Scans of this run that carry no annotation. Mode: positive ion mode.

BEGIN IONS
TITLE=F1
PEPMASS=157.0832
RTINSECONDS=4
157.082 999
154.001 639
116.103 589
124.996 500
116.979 440
111.055 430
117.938 420
48.903 370
103.104 250
END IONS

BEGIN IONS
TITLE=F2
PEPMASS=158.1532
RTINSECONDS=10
158.153 999
102.090 244
97.967 147
95.972 140
130.970 120
128.947 102
130.064 90
128.059 81
END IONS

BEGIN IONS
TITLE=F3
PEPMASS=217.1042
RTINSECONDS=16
217.105 999
215.126 201
155.081 112
144.959 101
162.032 96
215.071 94
199.069 90
149.037 87
104.071 83
132.046 83
127.049 82
131.000 81
139.047 81
197.115 79
147.997 77
132.106 76
128.041 75
99.056 74
111.022 71
121.032 71
153.073 70
177.061 69
202.105 68
205.075 68
155.959 67
157.123 67
117.050 66
157.992 66
158.085 66
177.006 66
118.095 64
130.066 64
145.045 64
156.080 64
174.077 63
133.080 61
END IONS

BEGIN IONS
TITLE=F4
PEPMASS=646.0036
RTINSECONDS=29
644.011 999
290.937 130
540.385 130
264.955 122
450.971 114
603.771 106
487.839 102
156.986 94
534.881 94
644.165 94
406.084 92
442.785 90
478.793 88
223.068 87
526.980 85
324.841 83
434.824 83
382.895 81
286.108 75
428.950 75
440.826 67
588.946 61
637.051 59
396.939 57
567.760 57
587.331 55
285.981 49
128.066 45
END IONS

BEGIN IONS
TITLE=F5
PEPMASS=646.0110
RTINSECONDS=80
644.008 999
385.970 106
646.020 95
404.887 92
371.031 87
415.957 87
446.974 83
452.940 70
349.029 66
643.396 66
124.936 65
559.054 61
328.056 60
385.064 60
614.165 60
555.994 59
306.969 57
391.378 57
409.142 56
442.660 53
499.863 51
516.989 51
644.119 50
388.027 48
386.173 46
466.674 46
494.955 46
483.764 45
361.826 43
636.910 43
386.919 42
485.462 42
273.878 41
640.819 41
END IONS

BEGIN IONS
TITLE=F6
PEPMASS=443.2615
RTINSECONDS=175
233.123 999
251.138 300
234.134 223
147.068 166
150.967 144
235.013 144
246.986 135
341.160 127
278.865 122
352.014 120
352.853 118
188.959 115
362.050 115
172.053 108
231.017 106
417.788 106
161.147 103
223.095 103
348.973 103
399.001 101
272.092 98
351.022 96
359.056 96
260.910 84
393.962 77
234.066 74
300.019 74
404.195 60
END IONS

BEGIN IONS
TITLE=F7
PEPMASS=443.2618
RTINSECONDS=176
233.126 999
234.128 162
197.944 137
192.939 114
231.074 105
345.081 105
214.058 102
397.137 100
152.017 99
235.038 92
238.031 91
263.130 89
357.108 89
233.034 88
251.123 88
342.031 85
188.072 83
256.004 83
233.067 79
274.155 76
202.122 74
176.026 71
403.229 69
173.079 68
196.952 68
321.129 68
350.055 65
270.112 63
235.099 62
189.090 60
203.818 55
331.210 55
348.112 55
404.095 55
282.920 54
205.032 46
END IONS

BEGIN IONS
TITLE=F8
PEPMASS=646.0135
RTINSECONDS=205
644.006 999
267.108 128
468.015 79
646.019 70
364.816 68
390.753 64
644.155 64
643.186 63
422.960 62
552.886 59
628.007 59
556.097 56
582.197 56
491.913 54
336.870 53
274.912 51
388.881 51
523.145 51
361.003 50
441.043 48
532.801 48
590.853 48
322.070 47
287.900 46
462.950 46
579.644 44
606.960 40
END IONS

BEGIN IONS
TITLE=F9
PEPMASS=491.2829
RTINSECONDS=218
245.127 999
217.130 215
120.079 210
229.158 192
246.137 125
247.173 105
250.047 102
491.278 102
489.262 97
472.174 95
125.071 94
235.138 85
267.122 85
428.941 85
154.073 84
230.152 84
249.108 84
244.773 82
90.958 79
411.006 79
281.150 77
477.875 76
263.137 74
379.216 74
232.952 72
428.151 72
136.074 69
228.108 69
238.952 69
335.027 66
103.052 64
153.063 64
241.043 57
165.998 54
247.133 54
268.953 51
END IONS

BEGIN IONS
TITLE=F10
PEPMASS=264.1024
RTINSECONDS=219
264.103 999
97.040 550
240.910 542
120.080 533
231.156 533
193.807 517
135.125 500
249.068 483
261.064 466
191.014 457
230.033 449
241.914 440
219.847 432
212.123 423
137.071 415
181.075 415
170.085 398
227.112 398
191.116 381
149.105 372
241.092 296
248.168 296
154.080 271
END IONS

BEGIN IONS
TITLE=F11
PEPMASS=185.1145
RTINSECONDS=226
160.051 999
169.056 390
185.115 293
131.034 183
146.052 160
133.035 151
114.958 147
120.054 144
142.042 144
142.958 131
161.968 117
162.908 115
124.037 110
126.020 110
151.040 108
160.968 105
143.922 99
177.023 99
109.076 96
143.953 94
130.060 92
159.971 92
164.052 87
125.953 82
156.080 82
168.097 78
118.065 76
159.885 76
128.951 60
END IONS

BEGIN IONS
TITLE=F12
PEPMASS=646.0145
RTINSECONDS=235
644.011 999
419.182 69
338.920 68
253.115 67
269.090 63
644.090 60
434.124 59
434.965 59
285.168 57
642.410 57
437.003 56
481.175 56
322.838 54
171.011 50
529.150 48
553.115 47
628.306 47
463.142 46
646.006 46
390.773 45
442.041 45
518.821 45
352.943 44
552.209 44
294.958 43
539.188 43
588.117 43
335.139 42
598.361 42
640.975 42
511.871 41
END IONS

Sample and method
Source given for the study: mixed oral bacterial isolates
Acquired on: maXis
Preparation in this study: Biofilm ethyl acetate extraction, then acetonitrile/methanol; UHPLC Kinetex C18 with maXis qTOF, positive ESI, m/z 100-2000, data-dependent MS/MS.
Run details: material: biofilm extract; medium: SHI medium with sucrose
Title: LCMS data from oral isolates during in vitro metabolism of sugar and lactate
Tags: oral bacteria
MassIVE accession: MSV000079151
